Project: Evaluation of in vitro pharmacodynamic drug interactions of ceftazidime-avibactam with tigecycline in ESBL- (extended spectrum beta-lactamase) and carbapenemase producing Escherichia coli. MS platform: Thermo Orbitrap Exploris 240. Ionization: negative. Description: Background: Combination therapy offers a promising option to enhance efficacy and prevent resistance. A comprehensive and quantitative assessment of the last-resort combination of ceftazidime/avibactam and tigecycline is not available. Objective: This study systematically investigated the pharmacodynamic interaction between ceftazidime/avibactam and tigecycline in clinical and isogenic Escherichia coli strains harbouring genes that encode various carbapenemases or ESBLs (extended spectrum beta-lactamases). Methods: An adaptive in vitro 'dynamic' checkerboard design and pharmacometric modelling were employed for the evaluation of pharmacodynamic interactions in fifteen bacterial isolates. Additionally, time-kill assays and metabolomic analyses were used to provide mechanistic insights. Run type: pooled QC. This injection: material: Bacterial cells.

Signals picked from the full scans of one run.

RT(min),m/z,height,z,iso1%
11.51,331.055,2.5e5,1,10
11.51,808.117,1.6e5,1,27
11.51,353.037,1.5e5,-,-
11.51,165.960,1.5e5,-,-
11.51,184.971,1.3e5,-,-
11.51,358.054,1.2e5,-,-
11.51,205.035,8.7e4,-,-
11.51,169.974,7.2e4,-,-
11.52,342.080,2.5e5,-,-
11.52,336.072,2.1e5,-,-
11.52,325.115,1.3e5,-,-
11.52,359.045,9.1e4,-,-
11.52,364.062,8.0e4,-,-
11.52,218.067,7.5e4,-,-
11.53,61.018,2.3e6,-,-
11.53,98.025,2.9e5,-,-
11.53,146.042,2.4e5,-,-
11.53,146.051,1.7e5,-,-
11.53,151.066,1.0e5,-,-
11.53,271.094,1.0e5,-,-
11.53,146.052,8.8e4,-,-
11.53,375.019,7.6e4,-,-
11.54,245.114,2.3e5,-,-
11.54,102.038,1.1e5,-,-
11.55,179.038,1.3e5,-,-
11.55,218.942,1.2e5,-,-
11.56,132.030,5.9e5,-,-
11.56,305.079,3.3e5,-,-
11.56,163.040,3.0e5,1,10
11.56,310.096,1.3e5,-,-
11.56,103.004,8.0e4,-,-
11.57,181.051,1.0e5,-,-
11.57,91.055,9.2e4,-,-
11.57,327.061,6.9e4,-,-
11.59,134.895,1.7e6,-,-
11.59,132.030,7.7e5,1,5
11.59,91.050,2.9e5,-,-
11.59,235.969,2.0e5,-,-
11.59,180.991,1.6e5,-,-
11.59,145.983,1.0e5,-,-
11.59,291.063,8.5e4,-,-
11.61,295.076,5.6e5,-,-
11.61,165.019,3.9e5,1,11
11.61,135.040,3.1e5,-,-
11.61,195.906,3.0e5,-,-
11.61,119.017,2.6e5,-,-
11.61,311.051,1.0e5,-,-
11.61,132.900,9.1e4,-,-
11.62,304.979,9.3e4,1,14
11.63,218.047,9.8e4,-,-
11.63,317.058,7.6e4,-,-
11.64,274.104,1.1e5,-,-
11.64,240.029,9.1e4,-,-
11.65,134.895,2.2e6,-,-
11.65,136.892,6.6e5,-,-
11.65,146.966,2.7e5,-,-
11.65,135.895,2.5e5,1,6
11.66,221.021,4.3e5,-,-
11.66,192.911,1.1e5,-,-
11.67,194.906,2.1e6,-,-
11.67,73.030,4.4e5,-,-
11.67,83.025,3.5e5,-,-
11.67,251.985,1.6e5,-,-
11.68,236.953,5.7e5,-,-
11.68,237.953,7.9e4,-,-
11.68,117.929,7.5e4,-,-
11.69,61.018,2.0e6,-,-
11.71,116.929,6.3e5,-,-
11.72,91.030,7.2e4,-,-
11.73,231.099,1.1e6,1,9
11.73,243.062,9.6e4,-,-
11.74,345.011,9.0e4,-,-
11.74,239.067,8.6e4,-,-
11.75,116.929,6.1e5,-,-
11.75,155.002,5.1e5,-,-
11.75,83.025,3.5e5,-,-
11.75,279.060,1.0e5,1,8
11.77,117.019,3.6e5,-,-
11.77,210.932,7.8e4,-,-
11.78,146.966,1.4e6,-,-
11.78,73.030,4.4e5,-,-
11.78,208.935,1.8e5,-,-
11.78,179.038,1.5e5,-,-
11.80,136.892,2.7e5,-,-
11.81,196.994,7.6e4,-,-
11.83,188.057,1.2e5,1,9
11.84,83.025,3.4e5,-,-
11.86,73.030,1.7e6,-,-
11.87,146.966,1.7e6,-,-
11.87,179.038,1.4e5,-,-
11.88,145.051,1.3e5,-,-
11.88,160.062,8.5e4,-,-
11.89,174.041,3.6e5,1,8
11.92,221.004,9.5e4,-,-
11.94,134.895,7.3e5,-,-
11.95,236.978,9.2e4,-,-
11.96,316.966,1.2e5,-,-
11.98,61.018,2.2e6,-,-
11.98,146.966,1.4e6,-,-
11.98,300.992,1.6e5,-,-
11.99,99.009,1.3e6,1,3
11.99,201.997,1.0e6,1,4
11.99,257.028,1.0e6,1,7
11.99,117.022,5.6e5,1,10
11.99,117.002,2.7e5,-,-
11.99,273.002,2.0e5,-,-
11.99,199.022,1.8e5,-,-
11.99,397.037,7.6e4,-,-
11.99,214.987,7.0e4,-,-
12.00,61.018,2.1e6,-,-
12.00,279.010,1.7e5,-,-
12.01,216.945,7.1e5,-,-
12.01,117.022,5.7e5,1,10
12.01,117.036,3.4e5,1,7
12.01,171.006,3.2e5,-,-
12.01,294.984,1.1e5,-,-
12.01,217.945,9.3e4,-,-
12.01,174.978,7.5e4,-,-
12.02,61.018,2.1e6,-,-
12.02,146.966,1.4e6,-,-
12.02,117.023,3.1e5,-,-
12.02,117.003,2.6e5,-,-
12.02,117.038,2.0e5,1,12
12.02,117.024,1.0e5,-,-
12.03,99.009,1.0e6,-,-
12.03,145.014,3.1e5,-,-
12.04,117.037,7.8e4,-,-
12.05,61.018,2.1e6,-,-
12.05,229.012,2.8e5,1,8
12.05,401.016,1.7e5,1,12
12.06,146.966,1.2e6,-,-
12.08,101.024,4.7e5,1,3
12.08,347.040,3.4e5,1,11
12.10,145.014,1.1e6,1,5
12.10,134.895,9.1e5,-,-
12.10,155.002,5.3e5,1,3
12.10,168.991,8.5e4,-,-
12.11,116.929,5.2e5,-,-
12.11,628.056,3.7e5,1,21
12.11,302.534,3.4e5,2,19
12.11,158.939,2.3e5,-,-
12.12,61.018,1.9e6,-,-
12.12,106.041,1.2e5,-,-
12.12,644.030,1.1e5,1,28
12.12,235.954,1.0e5,-,-
12.12,91.030,7.5e4,-,-
12.13,155.002,5.3e5,-,-
12.13,83.025,3.9e5,-,-
12.13,208.935,2.2e5,-,-
12.14,134.895,6.9e5,-,-
12.14,278.001,1.1e5,-,-
12.14,286.912,8.4e4,-,-
12.16,131.035,2.0e5,1,7
12.19,306.050,3.7e5,1,10
12.20,146.966,1.6e6,-,-
12.20,83.025,3.5e5,-,-
12.20,243.099,3.0e5,1,9
12.21,155.002,5.0e5,-,-
12.22,172.958,2.3e5,-,-
12.23,61.018,1.9e6,-,-
12.24,119.947,8.8e4,-,-
12.26,147.030,7.2e5,-,-
12.27,247.094,1.6e5,1,10
12.28,410.028,6.9e4,1,15
12.29,147.030,1.7e6,-,-
12.29,83.025,3.9e5,-,-
12.29,106.041,1.2e5,-,-
12.29,196.994,9.9e4,-,-
12.34,155.002,5.6e5,-,-
12.34,179.038,1.5e5,-,-
12.35,788.089,7.7e4,-,-
12.36,562.048,1.8e5,1,15
12.36,250.982,1.4e5,-,-
12.36,210.932,9.6e4,-,-
12.36,134.866,8.1e4,-,-
12.36,404.533,7.0e4,2,27
12.37,61.018,2.0e6,-,-
12.37,393.542,3.4e5,1,7
12.37,129.019,2.8e5,1,7
12.37,132.868,2.4e5,-,-
12.37,766.107,2.2e5,1,24
12.37,383.548,1.4e5,1,16
12.38,383.053,1.2e6,-,-
12.38,606.074,2.4e5,1,20
12.38,313.931,1.2e5,-,-
12.38,401.529,1.1e5,2,41
12.38,232.007,9.3e4,-,-
12.38,394.044,7.7e4,2,30
12.38,232.925,7.5e4,-,-
12.39,273.120,7.6e5,1,11
12.39,146.966,7.0e5,-,-
12.39,255.110,1.6e5,1,11
12.40,83.025,3.4e5,-,-
12.40,96.970,2.9e5,-,-
12.40,134.865,1.4e5,-,-
12.41,133.014,2.5e5,-,-
12.43,96.970,2.2e6,-,-
12.43,233.078,2.0e6,1,8
12.43,134.895,9.0e5,-,-
12.43,129.019,3.3e5,-,-
